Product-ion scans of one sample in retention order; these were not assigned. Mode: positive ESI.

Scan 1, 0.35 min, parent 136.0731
110.033 100
119.033 91
94.038 18
82.039 10
91.054 10
120.018 9
92.023 8
107.047 5
120.034 4
111.034 2

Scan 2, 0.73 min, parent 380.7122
252.070 100
192.050 22
162.075 22
136.060 16
188.054 15
234.059 15
206.065 11
253.070 4
173.087 3
145.095 2

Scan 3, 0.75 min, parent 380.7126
252.071 100
162.075 22
188.055 18
234.060 18
136.062 15
192.050 13
206.064 12
120.078 9
129.062 7
253.072 5

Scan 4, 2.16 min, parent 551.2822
120.079 100
551.282 78
291.164 56
204.132 48
261.122 23
147.110 20
129.100 19
438.233 18
130.084 11
186.121 10

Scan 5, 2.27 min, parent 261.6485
120.079 100
103.052 24
130.083 22
84.080 14
110.071 13
121.081 13
147.111 10
156.101 7
129.100 5
84.043 5

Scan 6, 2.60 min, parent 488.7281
120.079 100
343.207 26
255.142 26
121.082 16
177.100 16
458.236 15
175.116 14
242.150 10
217.115 9
288.084 9

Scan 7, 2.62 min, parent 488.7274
120.079 100
255.144 26
343.207 25
187.106 21
458.234 15
129.063 14
175.116 14
177.100 13
183.110 12
121.082 11

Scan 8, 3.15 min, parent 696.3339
171.147 100
199.142 90
409.217 60
120.078 42
270.180 30
201.084 30
472.215 28
175.117 27
399.224 26
235.108 25

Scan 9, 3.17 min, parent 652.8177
171.146 100
199.142 65
385.181 33
212.101 27
201.085 24
270.179 23
266.123 16
375.164 15
110.069 15
120.078 15

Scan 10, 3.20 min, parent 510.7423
136.073 100
324.164 27
227.112 19
265.116 17
235.115 16
193.094 13
221.092 11
137.076 10
110.069 9
120.078 8

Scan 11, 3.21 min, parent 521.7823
136.073 100
120.078 32
246.133 27
124.085 27
169.130 22
86.095 15
463.258 15
183.146 15
317.188 14
398.719 12

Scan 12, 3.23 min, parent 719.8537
628.341 100
175.116 42
629.348 37
719.851 26
86.095 26
173.090 25
136.074 23
201.121 19
285.116 17
173.126 17

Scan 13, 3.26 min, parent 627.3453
243.133 100
215.136 91
624.032 73
212.099 35
86.095 31
201.122 25
399.235 22
242.148 21
299.167 21
217.117 19

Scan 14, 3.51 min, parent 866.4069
866.406 100
333.191 17
491.261 12
433.171 9
159.089 8
376.149 7
534.219 7
261.121 6
120.079 5
263.101 5

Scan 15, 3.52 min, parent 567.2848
136.073 100
235.116 29
265.116 25
437.250 23
340.196 12
207.121 10
293.112 10
137.077 9
350.134 9
166.059 8

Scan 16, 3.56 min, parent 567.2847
136.073 100
235.114 28
265.116 24
260.139 24
437.253 22
110.069 21
120.078 20
226.118 17
229.110 13
86.095 13

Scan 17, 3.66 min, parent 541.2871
215.137 100
120.078 46
86.095 37
199.179 32
229.151 29
197.126 24
318.174 24
244.089 18
301.152 16
187.142 15

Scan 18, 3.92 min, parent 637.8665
227.173 100
199.179 68
326.241 33
344.181 19
136.074 18
171.147 17
123.054 17
86.095 16
228.177 15
199.142 14

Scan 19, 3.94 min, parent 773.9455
480.277 100
462.266 59
481.281 29
126.019 22
337.251 22
463.270 17
355.261 14
498.288 13
482.278 8
338.254 5

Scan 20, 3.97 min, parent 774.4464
480.277 100
462.266 47
481.280 29
126.020 22
337.251 19
463.270 14
355.261 13
482.279 9
498.288 8
338.255 5

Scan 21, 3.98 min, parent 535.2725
148.001 100
518.224 56
462.266 36
126.020 32
502.259 31
480.277 25
337.251 23
355.263 20
519.228 18
520.268 17

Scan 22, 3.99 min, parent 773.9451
480.277 100
462.266 48
481.280 31
126.019 27
337.251 19
463.269 14
355.261 14
498.287 10
482.277 9
338.254 5

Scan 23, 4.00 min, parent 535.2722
148.002 100
518.224 50
126.019 37
502.258 31
462.266 27
337.252 26
480.276 23
520.269 16
519.227 15
355.263 15

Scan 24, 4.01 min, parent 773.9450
480.277 100
462.267 52
126.019 35
481.281 30
337.251 22
355.261 16
463.270 15
498.288 12
482.280 9
319.240 6

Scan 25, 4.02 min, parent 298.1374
181.977 100
163.967 85
199.988 52
159.112 9
217.997 9
217.981 7
199.146 6
157.097 5
183.975 5
211.141 5

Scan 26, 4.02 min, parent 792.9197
480.277 100
462.266 56
500.212 51
126.019 47
518.225 45
536.235 37
337.250 32
481.281 30
355.262 27
519.227 19

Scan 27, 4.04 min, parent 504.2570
272.126 100
273.129 18
138.089 18
366.168 16
260.126 12
107.048 6
154.084 5
367.173 5
261.130 2

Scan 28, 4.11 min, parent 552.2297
552.229 100
534.221 8
536.221 2
535.222 2
136.074 1
517.214 1
550.210 1
213.158 1
148.004 1
143.120 1

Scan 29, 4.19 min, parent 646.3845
215.137 100
227.172 29
199.178 22
216.140 15
497.231 15
286.173 15
382.204 14
568.274 12
268.167 10
552.229 9

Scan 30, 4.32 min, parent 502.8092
464.282 100
339.266 46
126.020 43
465.284 33
208.061 22
201.161 20
161.129 18
215.177 17
321.256 16
340.270 14

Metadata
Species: Mus musculus
Acquired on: impact
Sample: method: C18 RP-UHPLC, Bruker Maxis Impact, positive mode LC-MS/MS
